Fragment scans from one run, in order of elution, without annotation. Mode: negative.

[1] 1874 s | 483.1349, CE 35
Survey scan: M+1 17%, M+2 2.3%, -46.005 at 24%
mz,intensity
439.218,100
440.231,37

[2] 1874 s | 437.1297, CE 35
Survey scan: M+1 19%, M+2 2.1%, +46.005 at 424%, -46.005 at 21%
mz,intensity
156.938,5
174.998,11
194.966,4
221.086,16
241.014,24
261.098,4
317.204,8
321.116,6
335.147,100
353.126,16
377.275,7
379.197,19
391.411,7
392.260,20
393.274,24
421.167,32

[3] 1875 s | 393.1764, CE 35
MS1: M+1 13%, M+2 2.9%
mz,intensity
179.031,10
347.180,100

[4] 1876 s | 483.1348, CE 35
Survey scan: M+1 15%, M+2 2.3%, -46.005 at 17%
mz,intensity
439.258,70
440.215,100

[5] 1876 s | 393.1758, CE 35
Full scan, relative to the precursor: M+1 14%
mz,intensity
161.135,5
179.024,8
347.229,100

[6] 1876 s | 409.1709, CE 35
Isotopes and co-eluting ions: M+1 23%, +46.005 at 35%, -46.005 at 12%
mz,intensity
153.030,6
241.064,16
277.089,20
363.226,100
373.265,4
391.193,5

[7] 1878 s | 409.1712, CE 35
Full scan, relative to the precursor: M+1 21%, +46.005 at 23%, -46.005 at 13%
mz,intensity
152.988,6
241.057,20
277.188,22
363.294,100
391.262,5

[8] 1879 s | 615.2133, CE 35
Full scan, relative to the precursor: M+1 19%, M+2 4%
mz,intensity
255.194,27
342.949,20
348.917,22
379.083,27
409.039,27
439.297,44
484.591,23
495.255,70
498.695,43
499.515,47
512.107,45
525.308,57
531.008,43
571.111,68
578.362,30
583.381,43
596.335,100
597.377,90

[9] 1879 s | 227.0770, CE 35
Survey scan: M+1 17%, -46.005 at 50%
mz,intensity
181.039,100
208.989,5

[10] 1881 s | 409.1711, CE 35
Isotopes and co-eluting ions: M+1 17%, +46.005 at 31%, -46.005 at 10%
mz,intensity
152.949,4
241.087,30
277.244,35
348.218,4
363.207,100
391.122,14

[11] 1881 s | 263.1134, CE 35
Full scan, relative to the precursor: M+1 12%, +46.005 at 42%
mz,intensity
144.966,5
175.099,13
177.012,6
203.195,8
217.037,21
219.188,8
245.196,100

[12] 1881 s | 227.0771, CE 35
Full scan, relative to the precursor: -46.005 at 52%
mz,intensity
181.049,100
209.047,15

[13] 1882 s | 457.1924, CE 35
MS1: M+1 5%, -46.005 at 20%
mz,intensity
341.211,5
342.223,20
411.209,100
439.224,7

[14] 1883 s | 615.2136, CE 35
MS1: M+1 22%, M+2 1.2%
mz,intensity
263.088,5
401.262,5
431.067,5
470.489,7
497.260,6
499.307,9
509.413,5
514.619,6
525.217,5
529.351,16
553.458,10
568.882,23
571.302,100
573.493,10
579.370,5
581.181,12
596.398,23
597.275,37

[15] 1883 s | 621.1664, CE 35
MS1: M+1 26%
mz,intensity
573.314,9
577.214,100
603.271,4

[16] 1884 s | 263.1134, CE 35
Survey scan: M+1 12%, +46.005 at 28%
mz,intensity
99.031,10
122.998,7
134.833,4
144.891,27
160.894,7
172.889,8
174.909,10
182.942,11
187.180,9
199.066,5
203.241,6
217.108,23
219.163,15
242.887,4
245.163,100

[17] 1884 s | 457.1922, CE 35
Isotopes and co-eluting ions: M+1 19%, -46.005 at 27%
mz,intensity
341.205,4
342.345,18
411.215,100
439.282,5

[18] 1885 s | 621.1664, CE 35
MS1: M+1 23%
mz,intensity
573.321,10
577.333,100

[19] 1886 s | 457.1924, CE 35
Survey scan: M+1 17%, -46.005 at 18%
mz,intensity
342.303,14
373.189,5
411.221,100
439.169,5

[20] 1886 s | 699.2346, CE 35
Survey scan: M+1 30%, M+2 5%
mz,intensity
263.285,10
289.088,15
337.148,21
366.442,10
377.344,39
383.077,26
391.167,56
462.095,18
483.200,19
521.346,20
522.070,9
569.347,33
612.306,16
639.461,13
654.268,53
655.292,100
680.447,55
681.523,50

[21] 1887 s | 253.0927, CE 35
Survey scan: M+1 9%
mz,intensity
179.093,5
207.081,100
208.993,10
222.856,5
234.984,11

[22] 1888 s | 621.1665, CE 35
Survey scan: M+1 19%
mz,intensity
573.348,11
577.341,100

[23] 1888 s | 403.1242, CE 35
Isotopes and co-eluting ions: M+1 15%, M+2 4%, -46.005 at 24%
mz,intensity
136.029,18
153.128,10
160.168,15
181.170,10
194.992,52
223.081,46
241.049,36
304.208,9
305.181,11
315.083,41
319.246,9
343.031,20
357.095,77
358.968,34
365.187,57
366.396,11
373.259,100
385.196,57

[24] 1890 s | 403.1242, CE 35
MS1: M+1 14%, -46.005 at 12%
mz,intensity
133.957,15
159.083,25
195.097,28
197.067,22
215.956,10
222.947,24
231.055,7
236.861,7
241.263,65
307.130,23
313.381,15
357.257,38
359.284,29
365.287,65
367.409,20
373.096,35
383.157,29
385.301,100

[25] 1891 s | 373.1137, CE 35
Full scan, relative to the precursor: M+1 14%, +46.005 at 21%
mz,intensity
178.071,13
193.011,100
211.138,8
357.121,5

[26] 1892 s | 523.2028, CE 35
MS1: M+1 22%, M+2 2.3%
mz,intensity
299.110,5
343.337,5
361.256,11
389.091,5
408.414,9
443.413,5
463.166,7
477.151,100
479.299,5
487.359,7
505.278,16

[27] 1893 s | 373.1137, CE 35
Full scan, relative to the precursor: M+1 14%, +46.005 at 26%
mz,intensity
178.088,14
193.039,100
211.105,9

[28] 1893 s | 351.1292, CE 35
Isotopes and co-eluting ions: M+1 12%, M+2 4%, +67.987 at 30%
mz,intensity
127.041,5
171.082,4
189.066,100
213.093,4
231.167,20
261.143,11
289.069,20
291.139,36
305.158,9
333.074,15

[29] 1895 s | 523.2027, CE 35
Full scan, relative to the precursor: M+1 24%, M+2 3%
mz,intensity
157.144,4
193.123,4
293.124,14
359.108,6
361.189,18
435.507,5
477.143,100
479.141,10
487.438,17
493.367,7
505.317,39

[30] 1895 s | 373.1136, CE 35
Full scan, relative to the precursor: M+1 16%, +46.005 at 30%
mz,intensity
178.046,13
192.999,100
211.071,9

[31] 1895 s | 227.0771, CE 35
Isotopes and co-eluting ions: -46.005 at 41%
mz,intensity
181.001,100
183.052,5
197.022,4
208.997,6

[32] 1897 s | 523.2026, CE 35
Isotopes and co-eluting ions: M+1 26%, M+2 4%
mz,intensity
325.119,4
347.305,4
361.320,14
403.321,6
407.087,8
408.090,5
437.164,6
449.235,5
461.440,4
463.274,5
477.287,100
479.087,11
487.170,6
503.270,5
505.363,38
506.175,5

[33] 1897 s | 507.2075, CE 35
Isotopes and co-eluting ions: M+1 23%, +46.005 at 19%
mz,intensity
461.238,100

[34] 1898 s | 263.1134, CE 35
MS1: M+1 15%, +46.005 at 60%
mz,intensity
114.934,5
127.010,6
131.026,7
136.902,6
143.058,6
145.161,37
160.933,6
163.073,6
165.182,5
174.872,18
181.128,9
183.042,13
201.072,8
202.954,15
218.952,20
235.117,21
244.240,12
245.139,100

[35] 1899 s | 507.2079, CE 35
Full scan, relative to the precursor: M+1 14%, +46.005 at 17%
mz,intensity
461.271,100

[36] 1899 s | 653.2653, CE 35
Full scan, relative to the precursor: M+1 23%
mz,intensity
270.987,30
303.171,18
337.141,17
447.306,26
463.680,12
489.219,76
491.153,93
533.413,19
566.767,22
579.290,18
589.300,49
594.195,24
607.405,30
609.287,100
617.323,19
625.354,14
633.184,12
635.379,92

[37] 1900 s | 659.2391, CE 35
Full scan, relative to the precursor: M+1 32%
mz,intensity
289.072,16
293.173,31
351.140,51
432.918,13
451.747,13
497.178,10
509.376,26
569.349,10
571.550,20
573.171,12
594.217,10
599.215,20
615.313,88
624.073,17
627.060,12
640.740,100
641.487,89
650.229,27

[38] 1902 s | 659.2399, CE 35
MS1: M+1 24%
mz,intensity
293.074,32
351.301,66
412.357,19
449.051,11
470.339,8
479.164,19
497.292,30
509.122,31
509.860,8
520.140,12
529.385,60
571.350,22
596.221,10
599.449,24
606.375,10
612.935,12
615.284,82
641.111,100

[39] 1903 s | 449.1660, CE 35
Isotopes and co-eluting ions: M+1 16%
mz,intensity
211.157,8
220.792,13
223.193,12
241.189,15
269.230,19
287.265,15
317.202,18
329.044,13
331.248,8
334.010,10
351.260,46
363.153,22
385.308,22
401.689,9
402.495,55
403.221,100
405.216,91
431.302,42

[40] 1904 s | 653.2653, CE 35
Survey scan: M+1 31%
mz,intensity
219.069,10
291.979,10
315.163,9
319.702,13
359.082,36
409.248,10
429.189,9
437.463,11
503.091,21
505.544,30
517.593,17
519.183,16
539.527,15
548.584,27
557.195,10
562.862,12
609.353,23
635.288,100

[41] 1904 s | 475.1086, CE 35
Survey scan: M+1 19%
mz,intensity
369.203,15
406.304,6
429.120,11
431.209,100

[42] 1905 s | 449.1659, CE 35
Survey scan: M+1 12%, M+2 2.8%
mz,intensity
153.989,6
160.993,8
205.094,5
241.261,9
287.182,16
328.956,23
351.082,37
359.207,14
361.150,17
363.314,21
376.989,11
385.103,45
401.248,11
403.130,100
405.185,94
411.331,13
415.396,6
431.227,40

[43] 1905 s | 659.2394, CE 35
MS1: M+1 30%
mz,intensity
293.329,19
305.260,6
351.061,8
359.218,6
429.294,6
461.144,7
479.297,20
497.294,9
509.317,36
529.228,9
544.419,7
580.554,8
597.827,5
598.491,11
606.223,8
615.311,36
623.516,10
641.326,100

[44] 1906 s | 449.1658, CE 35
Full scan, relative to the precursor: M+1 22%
mz,intensity
178.915,8
180.828,10
205.076,9
269.069,22
287.048,8
323.171,9
329.040,34
351.347,38
359.266,9
364.281,12
385.137,27
401.306,14
402.140,14
403.153,97
403.763,16
405.147,100
431.088,45
434.065,8

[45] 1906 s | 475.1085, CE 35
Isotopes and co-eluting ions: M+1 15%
mz,intensity
369.312,25
406.227,6
429.114,5
430.099,4
431.230,100
456.487,7
457.389,11

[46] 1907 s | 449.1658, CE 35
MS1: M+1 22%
mz,intensity
335.261,6
345.174,17
405.062,100
433.206,6

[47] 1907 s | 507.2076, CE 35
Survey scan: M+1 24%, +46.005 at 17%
mz,intensity
461.241,100

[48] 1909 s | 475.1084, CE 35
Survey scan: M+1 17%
mz,intensity
369.186,49
389.095,4
391.155,5
406.359,12
429.218,8
430.525,17
431.283,100
433.258,8
439.325,5
456.245,8
457.230,11

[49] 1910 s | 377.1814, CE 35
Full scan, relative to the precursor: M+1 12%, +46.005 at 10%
mz,intensity
140.981,7
153.152,11
197.092,21
215.131,100
331.319,7
333.138,4
359.148,19

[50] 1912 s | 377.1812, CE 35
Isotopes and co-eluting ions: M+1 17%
mz,intensity
153.076,21
197.007,20
215.134,100
283.244,5
317.130,4
331.201,19
341.156,7
362.141,4

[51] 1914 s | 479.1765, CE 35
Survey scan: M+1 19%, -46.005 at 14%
mz,intensity
193.029,42
235.059,14
337.206,32
355.201,5
363.337,8
419.235,100
420.314,38
433.290,5
461.227,12

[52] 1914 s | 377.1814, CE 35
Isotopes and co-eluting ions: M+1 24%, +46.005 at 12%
mz,intensity
141.015,9
153.100,18
197.052,28
215.131,100
331.281,11
333.338,6
359.181,11

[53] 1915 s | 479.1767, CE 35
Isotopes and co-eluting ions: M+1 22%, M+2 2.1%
mz,intensity
193.010,38
235.138,11
337.235,23
355.168,5
363.250,9
419.219,100
420.311,41
461.259,10

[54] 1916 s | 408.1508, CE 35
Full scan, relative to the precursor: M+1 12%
mz,intensity
160.889,15
212.810,9
224.945,4
227.047,12
244.131,4
254.212,7
278.276,12
279.336,10
291.111,6
347.157,6
348.324,26
362.258,11
364.018,4
373.443,5
389.445,100
390.209,58
394.133,4

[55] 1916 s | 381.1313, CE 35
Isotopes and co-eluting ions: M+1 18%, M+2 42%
mz,intensity
126.863,4
129.098,8
180.188,8
189.239,9
201.101,14
219.058,23
273.329,13
293.248,35
321.336,8
332.397,4
335.062,47
337.212,10
361.948,5
363.355,100

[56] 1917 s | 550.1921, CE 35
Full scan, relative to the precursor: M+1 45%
mz,intensity
249.199,16
272.110,12
306.058,15
323.336,11
388.179,70
405.279,14
415.086,18
419.380,11
427.084,26
428.406,13
446.347,21
484.491,34
492.354,18
503.934,76
506.324,100
514.216,25
523.870,23
532.422,82

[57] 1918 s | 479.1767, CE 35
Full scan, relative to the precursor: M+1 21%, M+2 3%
mz,intensity
193.042,23
235.139,6
337.266,12
363.310,8
419.233,100
420.308,32
461.270,7

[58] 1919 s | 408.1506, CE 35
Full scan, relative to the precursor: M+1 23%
mz,intensity
199.882,26
223.136,16
254.206,17
264.094,8
293.230,63
318.255,9
334.990,32
342.320,13
347.314,10
348.379,49
361.711,51
362.371,70
364.304,32
372.381,48
374.282,12
378.208,27
389.333,25
390.329,100

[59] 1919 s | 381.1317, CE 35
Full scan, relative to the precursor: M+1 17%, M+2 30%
mz,intensity
201.049,6
291.270,7
293.163,8
317.236,21
335.224,18
337.106,7
363.194,100

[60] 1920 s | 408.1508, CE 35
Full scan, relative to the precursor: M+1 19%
mz,intensity
119.101,22
132.996,5
211.020,5
245.129,8
253.063,13
288.026,11
321.158,12
342.133,25
348.383,35
351.306,16
353.254,6
361.279,37
366.002,12
372.197,5
373.326,15
387.855,19
389.181,77
390.387,100

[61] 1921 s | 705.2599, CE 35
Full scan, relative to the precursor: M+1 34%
mz,intensity
197.014,8
359.062,100
661.264,5
686.406,4
687.457,4

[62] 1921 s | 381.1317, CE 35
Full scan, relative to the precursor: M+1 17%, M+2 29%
mz,intensity
291.213,7
293.127,4
317.204,27
363.310,100

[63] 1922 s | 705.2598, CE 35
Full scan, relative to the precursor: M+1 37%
mz,intensity
197.093,7
359.197,100
686.292,13
687.212,6

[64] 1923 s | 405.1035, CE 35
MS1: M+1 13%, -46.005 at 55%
mz,intensity
241.057,33
266.924,5
345.232,100
363.117,18
387.065,8

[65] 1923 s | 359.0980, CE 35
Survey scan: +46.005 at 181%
mz,intensity
197.054,100

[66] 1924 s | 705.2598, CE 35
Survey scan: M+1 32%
mz,intensity
197.018,8
359.119,100

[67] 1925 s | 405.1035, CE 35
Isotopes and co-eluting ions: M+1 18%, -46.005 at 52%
mz,intensity
241.030,32
343.126,5
345.198,100
361.208,6
363.181,15
387.136,8

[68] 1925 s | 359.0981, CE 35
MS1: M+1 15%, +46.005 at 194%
mz,intensity
196.984,100

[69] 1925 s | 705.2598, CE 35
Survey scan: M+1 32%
mz,intensity
197.010,5
359.180,100
360.174,70
404.320,5
423.254,7
463.367,6
480.135,7
504.431,7
541.926,4
552.181,7
558.279,6
572.135,6
585.385,4
620.384,9
626.381,4
680.193,11
688.071,44
688.691,9

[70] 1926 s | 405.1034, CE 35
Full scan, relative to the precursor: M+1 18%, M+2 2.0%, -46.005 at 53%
mz,intensity
160.955,5
220.965,9
241.046,29
343.384,9
345.179,100
359.034,7
361.256,4
363.160,12
386.264,9

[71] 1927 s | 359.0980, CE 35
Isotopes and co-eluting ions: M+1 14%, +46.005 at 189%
mz,intensity
181.936,4
197.077,100

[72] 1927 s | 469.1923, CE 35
mz,intensity
148.921,4
161.047,7
175.086,12
192.930,9
293.216,25
295.241,6
296.048,11
337.272,71
351.216,7
355.371,4
389.244,5
409.288,26
423.328,100
425.166,29
433.188,9
450.409,4
451.284,46

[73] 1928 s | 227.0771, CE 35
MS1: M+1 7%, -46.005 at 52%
mz,intensity
181.129,100
197.075,7

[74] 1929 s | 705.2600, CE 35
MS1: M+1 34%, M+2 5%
mz,intensity
196.949,4
306.132,7
359.202,100
360.074,64
544.561,6
559.239,11
573.996,5
620.279,11
662.225,30
688.403,16

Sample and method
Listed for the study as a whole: Petroselinum crispum, blank sample
Instrument: LTQ-FT (Thermo Fisher Scientific)
Run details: organism: Petroselinum crispum; cultivar: Paramount; treatment: cultivation shelf grown; tissue: shoot
Study: LC-MS analysis of parsley
